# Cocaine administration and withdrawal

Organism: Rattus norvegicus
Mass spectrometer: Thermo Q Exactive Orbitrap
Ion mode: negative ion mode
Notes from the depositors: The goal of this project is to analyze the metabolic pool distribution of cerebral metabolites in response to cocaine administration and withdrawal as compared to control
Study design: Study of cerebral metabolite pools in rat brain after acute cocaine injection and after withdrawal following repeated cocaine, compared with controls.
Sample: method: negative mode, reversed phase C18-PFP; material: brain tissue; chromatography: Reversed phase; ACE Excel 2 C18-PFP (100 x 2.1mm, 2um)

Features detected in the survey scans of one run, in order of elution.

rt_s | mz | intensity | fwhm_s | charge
132 | 374.3 | 1.0e4 | 3 | 1
132 | 629.9 | 9.8e3 | 3 | -
132 | 516.3 | 8.7e3 | 2 | -
132 | 341.0 | 8.5e3 | 2 | -
132 | 162.1 | 8.2e3 | 1 | -
132 | 529.2 | 8.2e3 | 3 | -
132 | 838.3 | 8.1e3 | 3 | -
132 | 637.4 | 7.4e3 | 5 | -
132 | 864.5 | 7.2e3 | 3 | -
132 | 346.2 | 6.9e3 | 2 | -
132 | 973.6 | 6.6e3 | 5 | 1
132 | 116.1 | 6.5e3 | 2 | -
132 | 370.3 | 6.1e3 | 4 | -
132 | 753.4 | 5.9e3 | 4 | -
132 | 769.9 | 5.9e3 | 2 | -
132 | 350.2 | 5.8e3 | 3 | -
132 | 698.6 | 5.8e3 | 4 | -
132 | 433.2 | 5.6e3 | 3 | -
132 | 651.4 | 5.6e3 | 3 | -
132 | 976.2 | 5.6e3 | 4 | -
132 | 327.4 | 5.5e3 | 4 | -
133 | 518.3 | 4.0e4 | 2 | -
133 | 724.1 | 2.5e4 | 2 | 1
133 | 445.1 | 1.7e4 | 2 | 1
133 | 926.5 | 1.5e4 | 2 | 1
133 | 458.2 | 1.3e4 | 2 | 1
133 | 860.2 | 1.1e4 | 5 | 1
133 | 582.0 | 8.6e3 | 3 | -
133 | 330.2 | 8.1e3 | 2 | -
133 | 677.3 | 7.4e3 | 3 | -
133 | 744.3 | 7.2e3 | 5 | -
133 | 281.1 | 7.0e3 | 2 | -
133 | 660.1 | 6.6e3 | 5 | -
133 | 96.9 | 6.5e3 | 3 | -
133 | 671.2 | 6.4e3 | 4 | -
133 | 464.1 | 6.4e3 | 2 | -
133 | 260.1 | 1.9e4 | 3 | 1
133 | 420.2 | 1.6e4 | 2 | 1
133 | 265.2 | 1.3e4 | 3 | -
133 | 444.4 | 1.2e4 | 2 | -
133 | 655.1 | 9.3e3 | 4 | -
133 | 656.2 | 6.5e3 | 4 | -
133 | 249.1 | 6.0e3 | 4 | -
134 | 288.1 | 1.0e4 | 2 | -
134 | 830.2 | 9.1e3 | 4 | -
134 | 297.1 | 1.5e4 | 2 | 1
134 | 653.9 | 1.9e4 | 2 | -
134 | 721.2 | 6.3e3 | 3 | 1
134 | 575.0 | 5.9e3 | 2 | -
134 | 719.3 | 5.8e3 | 5 | -
134 | 675.1 | 5.5e3 | 2 | 1
135 | 735.1 | 2.5e4 | 2 | 1
135 | 712.2 | 2.5e4 | 3 | -
135 | 773.1 | 1.4e4 | 2 | 1
135 | 737.3 | 1.3e4 | 3 | -
135 | 378.2 | 1.3e4 | 4 | -
135 | 794.9 | 9.9e3 | 2 | 1
135 | 772.0 | 9.7e3 | 2 | -
135 | 454.2 | 8.4e3 | 3 | -
135 | 961.2 | 6.6e3 | 3 | 1
135 | 392.2 | 6.2e3 | 3 | -
135 | 757.2 | 5.7e3 | 2 | 1
135 | 720.1 | 5.5e3 | 4 | -
135 | 461.2 | 1.0e4 | 4 | 1
135 | 396.2 | 9.5e3 | 7 | -
135 | 227.2 | 6.5e3 | 3 | -
135 | 584.1 | 6.2e3 | 2 | -
136 | 373.1 | 1.4e4 | 2 | -
136 | 518.3 | 1.1e4 | 2 | -
136 | 414.2 | 8.0e3 | 2 | -
136 | 717.0 | 5.5e3 | 3 | -
136 | 782.7 | 1.8e4 | 3 | -
136 | 367.2 | 1.7e4 | 2 | 1
136 | 122.0 | 1.3e4 | 2 | -
136 | 606.0 | 1.1e4 | 2 | -
136 | 380.2 | 7.5e3 | 2 | -
136 | 607.2 | 7.3e3 | 5 | -
137 | 455.2 | 1.8e4 | 2 | 1
137 | 608.1 | 1.8e4 | 1 | 1
137 | 282.2 | 1.2e4 | 3 | -
137 | 271.1 | 1.1e4 | 3 | -
137 | 411.2 | 9.7e3 | 2 | -
137 | 352.3 | 5.6e3 | 2 | -
137 | 283.3 | 5.5e3 | 9 | -
137 | 892.7 | 5.5e3 | 3 | -
137 | 498.3 | 5.5e3 | 5 | -
137 | 521.2 | 1.2e4 | 2 | 1
137 | 702.1 | 1.0e4 | 4 | 1
137 | 862.6 | 9.6e3 | 4 | -
137 | 701.3 | 9.6e3 | 3 | -
137 | 592.3 | 8.4e3 | 3 | -
137 | 425.9 | 6.3e3 | 2 | -
138 | 423.2 | 2.7e4 | 2 | -
138 | 784.2 | 2.4e4 | 3 | -
138 | 192.1 | 9.6e3 | 4 | -
138 | 806.1 | 8.4e3 | 4 | 1
138 | 783.5 | 7.0e3 | 4 | -
138 | 786.4 | 5.7e3 | 2 | 1
138 | 450.2 | 2.5e4 | 3 | 1
138 | 863.1 | 8.2e3 | 2 | -
138 | 354.2 | 7.5e3 | 2 | -
138 | 516.2 | 6.7e3 | 2 | -
138 | 444.0 | 6.5e3 | 1 | -
138 | 794.7 | 5.5e3 | 1 | -
139 | 838.1 | 8.4e3 | 4 | -
139 | 269.2 | 7.9e3 | 2 | -
139 | 425.1 | 6.2e3 | 3 | -
139 | 384.3 | 6.0e3 | 2 | -
139 | 388.9 | 2.9e4 | 2 | 1
139 | 826.7 | 2.9e4 | 2 | 1
139 | 397.2 | 1.2e4 | 2 | -
139 | 845.4 | 7.4e3 | 2 | -
139 | 188.1 | 6.9e3 | 2 | -
139 | 511.2 | 6.5e3 | 2 | 1
139 | 165.1 | 6.4e3 | 7 | -
140 | 550.3 | 1.2e4 | 2 | 1
140 | 720.4 | 1.1e4 | 4 | -
140 | 538.1 | 6.2e3 | 3 | -
140 | 388.2 | 6.0e3 | 4 | -
140 | 328.1 | 5.6e3 | 2 | -
140 | 299.0 | 9.9e3 | 3 | 1
140 | 417.3 | 7.6e3 | 3 | -
140 | 506.1 | 7.4e3 | 2 | -
140 | 190.0 | 6.3e3 | 3 | -
141 | 398.2 | 8.3e3 | 4 | -
141 | 253.1 | 8.3e3 | 2 | -
141 | 617.0 | 7.6e3 | 2 | 1
141 | 379.1 | 6.5e3 | 2 | -
141 | 199.1 | 5.8e3 | 30 | -
141 | 258.1 | 2.6e4 | 2 | 1
141 | 233.1 | 2.0e4 | 2 | 1
141 | 265.2 | 6.8e3 | 2 | -
141 | 244.1 | 5.9e3 | 4 | -
142 | 477.3 | 2.9e4 | 2 | 1
142 | 393.2 | 5.7e3 | 3 | -
142 | 666.1 | 7.1e3 | 3 | 1
143 | 801.7 | 1.9e4 | 4 | -
143 | 765.4 | 6.4e3 | 4 | -
143 | 122.0 | 4.0e4 | 2 | -
143 | 248.0 | 2.2e4 | 2 | -
143 | 326.1 | 1.2e4 | 4 | -
143 | 812.6 | 1.0e4 | 4 | 1
143 | 468.2 | 9.0e3 | 2 | 1
143 | 394.1 | 8.3e3 | 2 | -
143 | 765.8 | 1.2e4 | 4 | -
143 | 272.0 | 9.1e3 | 2 | -
143 | 310.2 | 6.7e3 | 2 | -
143 | 330.2 | 6.6e3 | 2 | -
144 | 383.3 | 1.0e4 | 2 | -
144 | 325.2 | 7.5e3 | 3 | -
144 | 573.1 | 7.3e3 | 4 | -
144 | 648.2 | 1.2e4 | 2 | 1
144 | 466.2 | 9.4e3 | 3 | 1
144 | 249.1 | 7.1e3 | 2 | -
144 | 178.1 | 6.2e3 | 2 | -
144 | 728.7 | 6.0e3 | 4 | -
145 | 458.1 | 1.2e4 | 2 | 1
145 | 729.7 | 8.7e3 | 3 | -
145 | 932.4 | 8.7e3 | 4 | 1
145 | 624.1 | 6.0e3 | 3 | -
145 | 269.1 | 3.5e4 | 2 | 1
145 | 572.1 | 2.4e4 | 3 | -
145 | 862.7 | 2.1e4 | 2 | 1
145 | 729.1 | 1.0e4 | 6 | -
145 | 872.9 | 8.5e3 | 4 | -
145 | 874.3 | 7.1e3 | 3 | 1
146 | 370.1 | 2.3e4 | 2 | 1
146 | 463.3 | 1.0e4 | 2 | 1
146 | 792.3 | 7.7e3 | 3 | 1
146 | 260.1 | 2.8e4 | 2 | -
147 | 207.1 | 6.9e3 | 3 | -
147 | 373.2 | 6.5e3 | 3 | -
147 | 831.3 | 5.8e3 | 4 | 1
147 | 314.2 | 5.8e3 | 2 | -
147 | 879.3 | 1.3e4 | 3 | -
147 | 580.2 | 7.4e3 | 2 | 1
147 | 288.1 | 6.7e3 | 2 | -
147 | 195.0 | 6.2e3 | 4 | -
148 | 879.9 | 1.3e4 | 3 | 1
148 | 165.0 | 9.4e3 | 3 | -
148 | 261.1 | 7.2e3 | 3 | 1
148 | 903.7 | 6.5e3 | 4 | -
148 | 275.1 | 2.1e4 | 2 | -
148 | 468.1 | 6.4e3 | 3 | -
148 | 549.2 | 6.0e3 | 2 | -
149 | 446.2 | 1.3e4 | 3 | -
149 | 998.6 | 7.0e3 | 4 | -
149 | 457.1 | 7.0e3 | 3 | -
149 | 578.2 | 6.6e3 | 3 | -
149 | 227.2 | 1.1e4 | 3 | -
149 | 127.1 | 6.1e3 | 2 | -
150 | 273.1 | 1.2e4 | 2 | 1
150 | 417.4 | 9.8e3 | 3 | 1
150 | 297.1 | 7.5e3 | 2 | -
150 | 916.6 | 5.6e3 | 6 | 1
150 | 410.1 | 9.4e3 | 2 | -
151 | 862.7 | 1.7e4 | 3 | -
151 | 895.5 | 9.5e3 | 4 | -
151 | 924.0 | 6.4e3 | 8 | -
151 | 363.1 | 8.8e3 | 2 | 1
151 | 402.1 | 6.9e3 | 3 | 1
151 | 515.2 | 6.9e3 | 2 | 1
151 | 863.3 | 5.8e3 | 2 | 1
151 | 351.1 | 1.9e4 | 2 | 1
151 | 245.1 | 1.2e4 | 2 | -
151 | 450.2 | 7.7e3 | 2 | -
151 | 844.5 | 6.5e3 | 3 | -
151 | 871.4 | 5.6e3 | 4 | 1
152 | 833.6 | 2.8e4 | 2 | 1
152 | 975.3 | 1.4e4 | 3 | -
152 | 844.8 | 1.1e4 | 3 | 1
152 | 954.2 | 8.1e3 | 2 | 1
152 | 279.1 | 6.8e3 | 3 | -
152 | 912.5 | 1.8e4 | 4 | 1
152 | 975.6 | 8.6e3 | 3 | -
152 | 877.3 | 7.4e3 | 5 | -
152 | 370.2 | 7.0e3 | 2 | -
153 | 126.2 | 1.6e4 | 2 | -
153 | 549.2 | 1.2e4 | 2 | -
153 | 661.5 | 6.7e3 | 2 | -
153 | 221.0 | 2.3e4 | 2 | 1
153 | 578.2 | 6.4e3 | 3 | 1
154 | 144.0 | 2.7e4 | 2 | 1
154 | 990.2 | 2.3e4 | 4 | -
154 | 915.1 | 1.1e4 | 4 | 1
154 | 214.1 | 8.9e3 | 2 | -
154 | 462.2 | 6.1e3 | 3 | -
154 | 989.8 | 3.5e4 | 1 | 1
154 | 161.1 | 2.1e4 | 2 | -
154 | 389.2 | 1.3e4 | 2 | 1
154 | 205.0 | 1.2e4 | 2 | -
154 | 427.3 | 7.2e3 | 3 | 1
154 | 762.5 | 6.9e3 | 3 | 1
155 | 576.2 | 1.9e4 | 4 | 1
155 | 729.0 | 1.1e4 | 3 | -
155 | 259.1 | 7.2e3 | 2 | -
155 | 619.0 | 6.2e3 | 3 | -
155 | 729.5 | 5.8e3 | 3 | -
156 | 215.1 | 1.4e4 | 2 | -
156 | 265.1 | 1.2e4 | 2 | -
156 | 486.1 | 1.1e4 | 3 | -
156 | 839.3 | 7.4e3 | 4 | -
156 | 989.3 | 6.3e3 | 3 | -
156 | 950.2 | 5.7e3 | 3 | -
156 | 939.1 | 5.6e3 | 8 | 1
156 | 931.9 | 5.5e3 | 4 | 1
156 | 839.8 | 1.6e4 | 3 | -
156 | 115.0 | 1.2e4 | 3 | -
156 | 453.9 | 1.0e4 | 4 | 1
157 | 829.1 | 2.2e4 | 3 | 1
157 | 436.2 | 2.1e4 | 3 | -
157 | 851.2 | 1.5e4 | 3 | 1
157 | 945.2 | 5.9e3 | 3 | 1
157 | 860.4 | 5.9e3 | 2 | -
158 | 751.1 | 3.2e4 | 3 | 1
158 | 869.1 | 2.8e4 | 2 | 1
158 | 500.4 | 6.4e3 | 3 | -
158 | 271.2 | 1.4e4 | 3 | 1
158 | 803.9 | 1.4e4 | 2 | 1
158 | 826.2 | 8.3e3 | 4 | -
158 | 627.8 | 7.0e3 | 3 | -
158 | 760.1 | 6.5e3 | 2 | -
159 | 755.1 | 3.1e4 | 2 | 1
159 | 194.2 | 2.7e4 | 2 | 1
159 | 288.2 | 9.5e3 | 2 | -
159 | 610.0 | 8.7e3 | 3 | -
159 | 813.9 | 7.7e3 | 3 | -
159 | 800.9 | 6.8e3 | 2 | -
159 | 825.4 | 5.8e3 | 3 | -
159 | 803.2 | 5.6e3 | 2 | -
159 | 754.7 | 1.4e4 | 3 | -
159 | 973.0 | 1.0e4 | 4 | 1
160 | 444.1 | 8.3e3 | 5 | -
160 | 123.0 | 7.9e3 | 2 | -
160 | 916.2 | 7.2e3 | 2 | -
160 | 334.2 | 5.6e3 | 6 | -
160 | 892.4 | 5.5e3 | 6 | 1
160 | 887.6 | 7.9e3 | 3 | -
160 | 501.3 | 5.6e3 | 3 | -
161 | 944.1 | 1.1e4 | 4 | -
161 | 779.7 | 6.3e3 | 3 | 1
161 | 955.7 | 6.2e3 | 4 | -
162 | 570.7 | 7.2e3 | 3 | -
162 | 875.1 | 3.8e4 | 2 | 1
162 | 562.2 | 1.4e4 | 2 | 1
162 | 886.2 | 1.1e4 | 2 | -
162 | 229.1 | 9.3e3 | 2 | -
162 | 897.8 | 5.6e3 | 2 | 1
162 | 876.5 | 5.5e3 | 3 | 1
163 | 951.2 | 1.1e4 | 3 | 1
163 | 271.2 | 1.0e4 | 2 | -
163 | 917.1 | 7.1e3 | 4 | -
163 | 399.3 | 6.1e3 | 2 | -
163 | 486.1 | 5.5e3 | 2 | -
163 | 916.7 | 1.8e4 | 2 | 1
163 | 571.3 | 1.7e4 | 2 | 1
163 | 471.3 | 1.4e4 | 2 | 1
163 | 373.1 | 9.0e3 | 2 | -
163 | 522.2 | 8.1e3 | 3 | 1
163 | 222.6 | 1.2e4 | 3 | -
163 | 872.3 | 7.2e3 | 2 | -
163 | 468.2 | 7.0e3 | 2 | -
164 | 814.3 | 1.5e4 | 3 | -
164 | 996.8 | 7.3e3 | 2 | 1
164 | 837.1 | 2.9e4 | 2 | 1
164 | 839.2 | 1.2e4 | 3 | 1
164 | 829.9 | 1.0e4 | 3 | -
164 | 207.1 | 9.9e3 | 5 | -
164 | 355.2 | 9.0e3 | 2 | -
164 | 859.2 | 7.2e3 | 5 | -
164 | 417.3 | 7.0e3 | 3 | 1
164 | 860.3 | 6.8e3 | 3 | -
164 | 383.2 | 5.9e3 | 3 | -
164 | 338.2 | 5.6e3 | 6 | -
165 | 436.1 | 1.5e4 | 3 | 1
165 | 587.9 | 1.4e4 | 2 | 1
165 | 304.1 | 1.1e4 | 2 | -
165 | 851.0 | 8.4e3 | 2 | -
165 | 828.2 | 7.2e3 | 3 | -
166 | 242.2 | 2.9e4 | 2 | 1
166 | 378.1 | 1.9e4 | 2 | -
166 | 922.2 | 1.3e4 | 3 | -
166 | 380.2 | 1.1e4 | 3 | -
166 | 520.1 | 8.8e3 | 6 | 1
166 | 780.3 | 7.9e3 | 6 | -
166 | 467.2 | 7.8e3 | 2 | -
166 | 712.2 | 7.4e3 | 3 | -
166 | 780.9 | 6.6e3 | 3 | 1
166 | 800.3 | 2.3e4 | 5 | -
166 | 402.2 | 2.0e4 | 2 | -
166 | 498.0 | 9.3e3 | 5 | -
166 | 922.8 | 8.7e3 | 3 | -
166 | 793.3 | 7.7e3 | 4 | 1
166 | 848.4 | 6.5e3 | 4 | -
166 | 822.6 | 5.6e3 | 8 | -
167 | 823.2 | 4.0e4 | 2 | 1
167 | 359.1 | 1.4e4 | 2 | -
167 | 230.2 | 1.4e4 | 2 | 1
167 | 845.2 | 1.3e4 | 2 | 1
167 | 229.2 | 9.2e3 | 2 | -
167 | 631.3 | 7.9e3 | 3 | 1
167 | 921.0 | 7.9e3 | 4 | -
167 | 462.1 | 5.9e3 | 7 | -
168 | 425.3 | 6.8e3 | 2 | -
168 | 377.2 | 6.4e3 | 3 | -
168 | 305.1 | 6.9e3 | 3 | -
168 | 370.2 | 6.0e3 | 1 | -
169 | 861.3 | 1.2e4 | 3 | -
169 | 736.3 | 9.2e3 | 4 | -
169 | 410.3 | 2.8e4 | 2 | 1
170 | 265.0 | 3.0e4 | 2 | 1
170 | 996.9 | 1.2e4 | 5 | 1
170 | 379.2 | 1.9e4 | 2 | -
170 | 750.2 | 1.8e4 | 2 | 1
170 | 263.2 | 1.5e4 | 2 | 1
170 | 492.4 | 1.3e4 | 3 | -
170 | 761.2 | 1.0e4 | 2 | 1
170 | 867.7 | 6.6e3 | 2 | -
170 | 359.1 | 2.2e4 | 2 | -
170 | 229.2 | 9.2e3 | 3 | -
170 | 810.2 | 7.9e3 | 4 | -
170 | 381.2 | 6.2e3 | 2 | -
170 | 746.6 | 5.6e3 | 6 | -
171 | 939.4 | 1.4e4 | 3 | 1
171 | 574.2 | 9.4e3 | 3 | -
171 | 953.4 | 9.0e3 | 3 | 1
171 | 945.7 | 7.6e3 | 2 | -
171 | 522.1 | 1.0e4 | 4 | 1
171 | 853.0 | 7.9e3 | 3 | -
171 | 515.3 | 7.6e3 | 2 | -
171 | 101.0 | 6.5e3 | 6 | -
172 | 724.5 | 7.1e3 | 3 | 1
172 | 518.2 | 6.0e3 | 3 | -
172 | 206.1 | 2.2e4 | 2 | 1
172 | 543.2 | 1.2e4 | 3 | -
172 | 721.2 | 8.3e3 | 2 | 1
172 | 162.1 | 6.1e3 | 2 | -
173 | 699.1 | 1.8e4 | 3 | 1
173 | 350.1 | 1.4e4 | 2 | -
173 | 465.1 | 8.6e3 | 2 | -
173 | 340.2 | 7.8e3 | 3 | -
173 | 388.0 | 7.4e3 | 2 | -
173 | 985.6 | 6.3e3 | 3 | -
173 | 336.0 | 3.2e4 | 2 | 1
173 | 267.2 | 8.1e3 | 2 | -
173 | 238.1 | 6.2e3 | 3 | -
174 | 441.3 | 2.4e4 | 2 | 1
174 | 494.8 | 1.4e4 | 1 | -
174 | 859.2 | 1.4e4 | 3 | 1
174 | 786.1 | 1.2e4 | 3 | 1
174 | 437.1 | 8.3e3 | 4 | -
174 | 895.8 | 6.7e3 | 2 | -
174 | 240.2 | 6.1e3 | 5 | -
174 | 227.2 | 5.5e3 | 3 | -
174 | 328.3 | 3.1e4 | 2 | 1
174 | 841.0 | 2.3e4 | 2 | 1
174 | 893.9 | 2.0e4 | 2 | -
174 | 330.2 | 1.6e4 | 2 | -
174 | 430.2 | 1.4e4 | 2 | -
174 | 658.2 | 9.4e3 | 2 | -
